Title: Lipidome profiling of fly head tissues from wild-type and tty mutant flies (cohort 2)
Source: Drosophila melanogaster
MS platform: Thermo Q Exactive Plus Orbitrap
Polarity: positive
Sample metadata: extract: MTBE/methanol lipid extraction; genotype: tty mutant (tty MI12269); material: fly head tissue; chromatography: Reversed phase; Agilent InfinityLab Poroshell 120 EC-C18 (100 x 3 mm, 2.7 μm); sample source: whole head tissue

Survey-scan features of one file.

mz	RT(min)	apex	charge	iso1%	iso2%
750.504	12.58	4.8e5	-	-	-
795.514	12.58	4.3e5	1	49	-
463.378	12.58	1.8e5	-	-	-
491.370	12.59	1.0e6	1	32	6
435.344	12.59	9.6e5	-	-	-
500.467	12.59	6.5e5	1	36	-
486.415	12.59	6.3e5	1	41	-
700.488	12.59	3.3e5	1	46	-
499.418	12.59	2.1e5	-	-	-
431.392	12.59	1.5e5	-	-	-
899.504	12.59	1.5e5	-	-	-
760.590	12.59	1.4e5	-	-	-
678.506	12.59	1.2e6	1	41	-
790.558	12.59	7.7e5	1	52	-
779.541	12.59	2.6e5	-	-	-
730.528	12.59	2.3e5	-	-	-
455.313	12.59	1.7e5	-	-	-
413.362	12.61	1.1e6	1	30	-
751.507	12.61	2.0e5	-	-	-
800.519	12.61	1.7e5	-	-	-
778.538	12.62	5.4e5	-	-	-
433.331	12.62	3.5e5	-	-	-
657.484	12.62	3.2e5	-	-	-
634.895	12.62	2.4e5	-	-	-
852.473	12.62	2.3e5	-	-	-
830.491	12.63	1.1e6	-	-	-
430.389	12.63	6.6e5	-	-	-
458.392	12.63	4.9e5	-	-	-
773.532	12.63	1.8e5	-	-	-
558.509	12.63	1.7e5	-	-	-
523.377	12.63	1.6e5	-	-	-
551.503	12.63	1.6e5	-	-	-
677.460	12.64	4.4e5	1	45	-
431.178	12.64	3.9e5	1	29	-
680.513	12.64	1.4e5	-	-	-
897.678	12.65	1.7e5	1	57	-
502.446	12.66	1.3e6	1	37	-
635.502	12.66	1.1e6	1	13	-
544.493	12.66	9.4e5	1	37	-
561.373	12.66	4.1e5	1	33	-
